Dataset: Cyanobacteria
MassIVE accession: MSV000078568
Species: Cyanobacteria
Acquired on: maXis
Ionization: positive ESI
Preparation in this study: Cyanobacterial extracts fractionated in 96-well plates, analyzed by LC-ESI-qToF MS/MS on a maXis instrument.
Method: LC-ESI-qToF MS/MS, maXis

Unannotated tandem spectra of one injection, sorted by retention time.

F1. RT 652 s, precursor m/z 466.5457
-----
139.9643 (191)
151.8755 (219)
174.8674 (209)
242.2783 (1000)
300.7830 (219)
307.2519 (256)
367.7978 (167)
396.2110 (233)
419.2217 (167)
424.4462 (209)
433.6565 (163)
444.0303 (177)
444.2400 (265)
463.7646 (251)
-----

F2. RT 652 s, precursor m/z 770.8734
-----
158.9624 (139)
226.9486 (1000)
362.9276 (162)
422.2306 (72)
430.9097 (211)
430.9830 (78)
498.8992 (260)
566.8904 (233)
568.9002 (92)
634.8796 (177)
669.7977 (71)
702.8649 (68)
767.4705 (67)
768.5266 (67)
-----

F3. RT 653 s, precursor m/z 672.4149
-----
166.8398 (250)
226.9539 (429)
227.9494 (245)
252.8728 (315)
283.2591 (261)
301.1779 (288)
406.8858 (261)
475.7593 (310)
498.9118 (543)
566.8299 (304)
566.8893 (250)
639.3400 (250)
640.4429 (266)
670.6132 (1000)
-----

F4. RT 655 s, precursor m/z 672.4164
-----
226.9485 (1000)
233.1221 (353)
263.1218 (413)
284.2587 (368)
336.9197 (564)
362.9260 (428)
434.7539 (383)
499.2393 (361)
640.3580 (391)
640.4417 (564)
641.4464 (361)
642.4601 (361)
669.9591 (632)
670.6071 (759)
-----

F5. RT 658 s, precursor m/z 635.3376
-----
158.9639 (336)
226.9492 (624)
294.9414 (123)
362.9266 (645)
430.9120 (1000)
461.2245 (123)
498.9016 (126)
499.9126 (169)
561.2821 (284)
562.2823 (174)
566.8980 (135)
599.3556 (165)
607.2755 (123)
633.4309 (208)
-----

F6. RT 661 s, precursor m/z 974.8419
-----
226.9503 (1000)
227.9572 (246)
362.9243 (587)
430.9144 (309)
466.5297 (139)
566.8851 (207)
567.8896 (159)
634.8747 (191)
658.2953 (139)
702.8640 (722)
703.8645 (170)
770.8578 (354)
838.8327 (474)
906.8339 (265)
-----

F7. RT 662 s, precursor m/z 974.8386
-----
158.9633 (316)
226.9487 (1000)
362.9229 (451)
430.9107 (429)
466.5340 (157)
494.5578 (296)
522.5969 (279)
523.5905 (181)
566.8789 (224)
634.8683 (416)
702.8636 (706)
770.8437 (259)
838.8416 (495)
906.8215 (144)
-----

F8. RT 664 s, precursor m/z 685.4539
-----
208.0967 (208)
226.9497 (1000)
227.9491 (265)
235.1249 (186)
359.2556 (186)
379.9154 (224)
430.9104 (564)
431.2552 (186)
447.9035 (186)
466.5207 (208)
472.9026 (216)
498.9151 (337)
553.9506 (231)
629.8560 (189)
-----

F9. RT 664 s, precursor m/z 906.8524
-----
82.9132 (94)
158.9584 (301)
226.9492 (1000)
336.9252 (94)
362.9268 (323)
430.9140 (151)
498.9109 (154)
521.2615 (103)
565.3502 (103)
566.8833 (105)
634.8594 (383)
702.8587 (225)
770.8513 (448)
906.8494 (114)
-----

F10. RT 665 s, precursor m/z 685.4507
-----
95.9238 (202)
123.0970 (198)
124.0861 (202)
158.9576 (222)
200.9498 (214)
226.9513 (1000)
294.9373 (288)
362.9211 (301)
430.9155 (646)
447.9121 (259)
452.3791 (206)
522.5997 (247)
615.2717 (206)
634.6120 (206)
-----

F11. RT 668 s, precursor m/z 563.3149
-----
135.0034 (166)
158.9623 (529)
226.9498 (710)
294.9401 (448)
362.9212 (1000)
430.9131 (573)
435.2560 (250)
444.9008 (151)
533.3434 (163)
535.2649 (241)
540.8948 (151)
560.5133 (195)
561.3813 (160)
561.4650 (180)
-----

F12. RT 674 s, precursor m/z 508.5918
-----
158.9654 (269)
226.9514 (927)
256.2641 (523)
256.3054 (425)
257.2657 (741)
284.2933 (575)
306.8891 (414)
321.8526 (264)
371.1664 (560)
439.1500 (290)
441.3056 (259)
505.7746 (331)
506.5232 (601)
506.5630 (1000)
-----

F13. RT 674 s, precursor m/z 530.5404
-----
106.0661 (136)
113.9287 (140)
158.9637 (154)
226.9503 (1000)
227.9568 (346)
230.9296 (140)
243.9510 (171)
249.1326 (136)
309.8262 (150)
456.7419 (157)
460.7834 (143)
497.3142 (147)
527.3383 (175)
528.5524 (419)
-----

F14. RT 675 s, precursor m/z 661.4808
-----
113.9372 (345)
158.9624 (477)
226.9480 (431)
252.8757 (722)
272.1905 (345)
349.1966 (431)
405.2148 (464)
406.2273 (464)
456.8327 (530)
524.1390 (345)
658.3911 (358)
658.6046 (1000)
659.3990 (345)
659.6130 (696)
-----

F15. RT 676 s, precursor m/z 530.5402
-----
158.9629 (177)
180.1416 (90)
194.9702 (84)
211.1482 (90)
226.9509 (1000)
228.9547 (122)
242.9872 (81)
352.8017 (103)
362.9235 (239)
366.1541 (84)
430.9117 (170)
472.9001 (78)
527.6442 (90)
528.5394 (125)
-----

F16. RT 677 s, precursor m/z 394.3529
-----
55.0471 (284)
90.9751 (243)
107.0809 (257)
109.9902 (257)
134.0915 (1000)
158.9610 (500)
188.9839 (311)
211.8114 (372)
226.9499 (507)
269.7292 (257)
282.3076 (263)
319.1898 (270)
392.1963 (284)
392.2515 (291)
-----

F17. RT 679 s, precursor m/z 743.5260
-----
154.9708 (311)
158.9610 (575)
216.9245 (331)
226.9502 (1000)
230.9155 (304)
304.2196 (331)
362.9303 (351)
401.3257 (324)
430.9251 (608)
478.0910 (365)
498.9070 (426)
507.1387 (473)
699.4874 (297)
741.7144 (351)
-----

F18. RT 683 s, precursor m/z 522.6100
-----
182.9023 (216)
184.8853 (307)
200.2063 (174)
220.2493 (178)
226.9458 (266)
268.3138 (207)
270.3143 (369)
330.8389 (178)
384.1632 (191)
388.8495 (311)
409.3112 (203)
415.7512 (195)
499.0527 (174)
520.5808 (1000)
-----

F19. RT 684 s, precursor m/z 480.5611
-----
158.9553 (778)
226.9548 (714)
256.2999 (683)
287.1555 (714)
357.2346 (699)
389.3890 (873)
406.8545 (825)
414.9885 (889)
433.8416 (714)
442.8594 (683)
473.2672 (794)
477.8073 (651)
478.4209 (714)
478.5240 (1000)
-----

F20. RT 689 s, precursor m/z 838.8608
-----
90.9756 (112)
146.1156 (116)
158.9603 (182)
226.9503 (1000)
243.9446 (100)
294.9386 (260)
335.1490 (100)
362.9281 (336)
430.9119 (415)
498.9023 (182)
566.8907 (326)
567.9288 (108)
634.8751 (230)
702.8619 (338)
-----

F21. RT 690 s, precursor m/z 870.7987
-----
146.1204 (109)
159.9601 (93)
198.7802 (99)
226.9503 (1000)
294.9448 (161)
342.9074 (93)
362.9248 (128)
363.9268 (93)
430.9234 (344)
498.9058 (265)
566.8978 (343)
634.8764 (148)
771.5696 (95)
866.7914 (97)
-----

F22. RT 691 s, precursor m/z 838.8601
-----
158.9624 (374)
226.9486 (1000)
294.9378 (137)
362.9229 (336)
364.9518 (113)
420.8861 (130)
430.9084 (181)
498.8897 (116)
566.8773 (344)
567.9033 (170)
634.8806 (204)
698.4766 (107)
702.8630 (437)
770.8400 (141)
-----

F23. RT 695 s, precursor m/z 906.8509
-----
158.9843 (192)
226.9774 (1000)
362.9680 (372)
430.9657 (436)
498.9513 (136)
538.3054 (93)
538.3700 (99)
566.9528 (119)
634.9584 (484)
661.4044 (103)
702.9481 (191)
770.9539 (202)
838.9490 (148)
903.6694 (98)
-----

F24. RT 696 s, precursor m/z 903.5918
-----
158.9847 (203)
226.9774 (1000)
227.9834 (147)
242.9524 (99)
362.9739 (282)
430.9643 (314)
431.9709 (111)
566.9598 (163)
625.3310 (127)
634.9470 (374)
635.9579 (124)
702.9471 (223)
703.9583 (117)
770.9496 (126)
-----

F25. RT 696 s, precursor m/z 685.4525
-----
158.9787 (355)
173.1794 (231)
214.1765 (207)
226.9786 (1000)
231.2236 (207)
282.9139 (211)
342.3035 (207)
362.9630 (322)
430.9635 (314)
431.9658 (231)
498.9629 (405)
598.4617 (202)
682.7159 (293)
683.5092 (285)
-----

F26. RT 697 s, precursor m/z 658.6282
-----
162.9765 (512)
207.1152 (500)
226.9782 (538)
229.9808 (512)
247.1615 (538)
252.9065 (1000)
352.9547 (525)
385.2149 (500)
388.8947 (575)
420.9292 (500)
423.1783 (500)
452.4414 (512)
456.7831 (512)
656.5603 (500)
-----

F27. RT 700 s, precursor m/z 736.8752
-----
158.9634 (299)
226.9477 (1000)
298.9070 (93)
362.9231 (452)
430.9096 (418)
498.9003 (165)
566.8858 (240)
637.5145 (102)
646.4965 (93)
695.5577 (93)
698.9740 (110)
733.6360 (123)
734.5278 (141)
734.6254 (95)
-----

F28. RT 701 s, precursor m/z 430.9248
-----
158.9610 (187)
226.9501 (1000)
227.9498 (116)
294.9389 (48)
-----

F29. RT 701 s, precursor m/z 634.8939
-----
158.9613 (601)
226.9491 (646)
250.2509 (214)
254.2822 (109)
294.9369 (220)
362.9234 (667)
362.9872 (105)
363.9246 (181)
430.9147 (1000)
431.9175 (214)
618.6007 (148)
619.6309 (134)
632.4529 (185)
632.5892 (119)
-----

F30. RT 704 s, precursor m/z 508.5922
-----
158.9655 (344)
184.8836 (352)
227.9456 (361)
256.2543 (394)
256.3066 (926)
261.9037 (352)
267.2847 (385)
270.3162 (377)
281.2001 (352)
284.2877 (402)
371.1592 (639)
377.1501 (361)
421.9514 (369)
506.5766 (1000)
-----
